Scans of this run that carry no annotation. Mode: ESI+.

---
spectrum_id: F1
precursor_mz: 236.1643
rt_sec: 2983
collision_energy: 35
masses: [150.968, 165.952, 221.113]
heights: [11, 100, 4]

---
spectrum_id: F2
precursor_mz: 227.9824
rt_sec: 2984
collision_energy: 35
masses: [186.885, 209.043, 210.022]
heights: [100, 3, 6]

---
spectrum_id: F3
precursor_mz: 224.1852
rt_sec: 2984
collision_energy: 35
masses: [178.131, 180.002, 182.803, 200.792, 207.002, 208.015]
heights: [3, 2, 87, 5, 100, 11]

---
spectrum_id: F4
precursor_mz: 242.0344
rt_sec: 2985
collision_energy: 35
masses: [123.067, 134.963, 184.966, 196.083, 201.014, 205.175, 206.175, 223.225, 224.122, 225.112]
heights: [9, 24, 12, 19, 100, 12, 11, 36, 68, 14]

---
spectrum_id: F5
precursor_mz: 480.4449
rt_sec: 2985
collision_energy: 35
masses: [144.122, 202.252, 231.086, 267.012, 283.348, 375.101, 392.076, 413.005, 462.007, 463.352]
heights: [41, 15, 15, 52, 20, 20, 15, 23, 100, 27]

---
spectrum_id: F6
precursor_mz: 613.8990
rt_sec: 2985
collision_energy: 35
masses: [270.953, 325.114, 357.117, 395.281, 524.140, 550.737, 554.312, 567.874, 571.456, 595.484]
heights: [45, 58, 100, 49, 66, 52, 34, 47, 39, 59]

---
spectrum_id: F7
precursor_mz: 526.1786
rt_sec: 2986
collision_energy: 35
masses: [180.073, 299.966, 334.166, 434.511, 451.686, 452.936, 479.339, 507.937, 508.567, 511.240]
heights: [52, 81, 42, 33, 47, 49, 100, 55, 73, 34]

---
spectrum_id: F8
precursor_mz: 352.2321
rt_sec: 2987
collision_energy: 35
masses: [113.068, 122.995, 179.205, 254.896, 288.888, 293.255, 303.993, 307.041, 334.214, 335.192]
heights: [11, 11, 14, 19, 27, 8, 8, 8, 100, 12]

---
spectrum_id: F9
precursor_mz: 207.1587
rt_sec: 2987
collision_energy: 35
masses: [133.016, 145.014, 147.077, 150.959, 160.843, 178.990, 189.105]
heights: [52, 33, 3, 100, 2, 3, 12]

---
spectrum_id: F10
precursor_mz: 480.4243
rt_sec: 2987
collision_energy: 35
masses: [307.032, 334.022, 355.164, 379.414, 384.191, 408.234, 419.337, 420.081, 461.841, 463.378]
heights: [87, 50, 70, 100, 43, 44, 83, 76, 65, 68]

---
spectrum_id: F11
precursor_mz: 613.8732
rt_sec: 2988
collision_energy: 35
masses: [283.085, 302.971, 359.429, 370.251, 492.563, 533.991, 553.321, 563.933, 567.360, 596.319]
heights: [25, 20, 100, 46, 25, 22, 39, 20, 28, 69]

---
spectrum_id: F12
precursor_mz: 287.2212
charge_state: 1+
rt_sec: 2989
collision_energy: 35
masses: [124.904, 175.024, 189.046, 222.978, 224.896, 241.991, 245.258, 246.027, 255.187, 269.141]
heights: [8, 28, 7, 12, 26, 12, 7, 8, 9, 100]

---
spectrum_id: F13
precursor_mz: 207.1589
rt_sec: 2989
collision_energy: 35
masses: [88.963, 106.999, 133.027, 145.025, 151.051, 189.138]
heights: [25, 3, 58, 32, 100, 9]

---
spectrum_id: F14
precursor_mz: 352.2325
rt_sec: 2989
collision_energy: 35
masses: [109.043, 111.036, 122.970, 131.074, 136.914, 278.226, 288.856, 316.222, 333.816, 335.190]
heights: [15, 17, 32, 35, 24, 17, 91, 14, 100, 24]

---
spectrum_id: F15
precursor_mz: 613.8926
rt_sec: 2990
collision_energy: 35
masses: [356.135, 404.156, 426.967, 445.395, 469.108, 473.388, 495.601, 543.210, 554.156, 582.933]
heights: [28, 22, 22, 100, 31, 24, 31, 39, 63, 60]

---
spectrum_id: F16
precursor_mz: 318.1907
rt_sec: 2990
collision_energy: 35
masses: [211.185, 241.007, 254.930, 269.173, 273.123, 276.892, 282.295, 283.225, 299.942, 300.958]
heights: [14, 13, 46, 14, 21, 14, 42, 48, 100, 95]

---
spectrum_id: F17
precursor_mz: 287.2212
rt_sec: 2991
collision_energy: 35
masses: [163.044, 173.034, 175.002, 183.186, 223.048, 224.925, 228.968, 255.257, 259.212, 269.168]
heights: [12, 7, 28, 7, 18, 9, 7, 11, 11, 100]

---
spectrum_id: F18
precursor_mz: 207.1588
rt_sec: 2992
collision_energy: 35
masses: [88.947, 100.949, 132.999, 144.952, 150.997, 165.126, 179.014, 189.000, 191.114]
heights: [24, 3, 54, 28, 100, 3, 3, 11, 3]

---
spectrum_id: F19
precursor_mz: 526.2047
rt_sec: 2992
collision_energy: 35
masses: [429.077, 431.074, 451.517, 467.267, 469.707, 480.197, 507.955, 508.572, 509.318, 511.962]
heights: [100, 25, 41, 66, 30, 25, 44, 30, 26, 53]

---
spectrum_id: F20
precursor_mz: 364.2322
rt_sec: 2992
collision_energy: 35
masses: [123.078, 142.887, 169.058, 251.124, 300.951, 306.353, 322.300, 328.954, 346.155, 347.063]
heights: [38, 19, 48, 46, 40, 24, 18, 27, 100, 55]

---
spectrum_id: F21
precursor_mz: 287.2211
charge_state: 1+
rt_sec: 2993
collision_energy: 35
masses: [124.937, 136.945, 199.202, 222.994, 224.895, 241.061, 241.943, 246.219, 269.188, 270.257]
heights: [8, 7, 7, 9, 21, 18, 15, 9, 100, 20]

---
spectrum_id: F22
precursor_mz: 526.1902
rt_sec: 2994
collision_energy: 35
masses: [252.269, 307.377, 376.067, 424.195, 441.834, 462.732, 484.348, 491.260, 508.135, 508.932]
heights: [22, 29, 22, 33, 21, 64, 23, 39, 100, 24]

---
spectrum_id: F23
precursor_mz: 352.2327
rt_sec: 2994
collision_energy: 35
masses: [100.860, 112.919, 123.020, 125.105, 131.007, 196.883, 288.729, 329.383, 334.257, 335.223]
heights: [12, 14, 21, 10, 20, 16, 29, 19, 100, 23]

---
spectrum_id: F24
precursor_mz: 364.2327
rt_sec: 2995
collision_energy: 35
masses: [123.058, 151.051, 169.024, 205.186, 251.195, 301.013, 305.273, 340.718, 346.143, 346.847]
heights: [70, 14, 42, 14, 43, 17, 16, 18, 100, 30]

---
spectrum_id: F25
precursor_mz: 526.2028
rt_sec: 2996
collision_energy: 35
masses: [248.182, 284.014, 316.834, 380.216, 404.455, 437.096, 480.831, 484.895, 508.198, 509.897]
heights: [30, 36, 52, 48, 32, 30, 46, 100, 55, 69]

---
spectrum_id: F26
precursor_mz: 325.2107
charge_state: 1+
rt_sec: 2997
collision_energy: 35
masses: [211.965, 212.964, 267.071, 268.140, 269.211, 278.990, 289.282, 307.205]
heights: [4, 5, 3, 38, 100, 6, 2, 7]

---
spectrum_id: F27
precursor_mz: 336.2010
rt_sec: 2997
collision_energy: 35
masses: [123.022, 139.013, 169.119, 200.989, 251.056, 276.900, 290.820, 300.976, 318.265, 319.118]
heights: [57, 11, 47, 17, 22, 11, 26, 29, 100, 38]

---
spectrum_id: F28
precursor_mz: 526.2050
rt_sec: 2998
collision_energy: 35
masses: [296.071, 434.130, 435.984, 450.483, 467.188, 494.330, 500.787, 507.896, 508.659, 509.396]
heights: [15, 37, 10, 13, 14, 47, 11, 100, 62, 22]

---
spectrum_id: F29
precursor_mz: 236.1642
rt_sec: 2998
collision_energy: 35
masses: [151.075, 166.020, 218.083, 221.166]
heights: [8, 100, 3, 3]

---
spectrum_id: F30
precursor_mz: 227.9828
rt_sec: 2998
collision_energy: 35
masses: [169.034, 186.936, 193.073, 209.098, 210.088]
heights: [2, 100, 2, 4, 5]

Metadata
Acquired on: LTQ-FT (Thermo Fisher Scientific)
Sample: a blank or control run
Data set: LC-MS analysis of parsley
Repository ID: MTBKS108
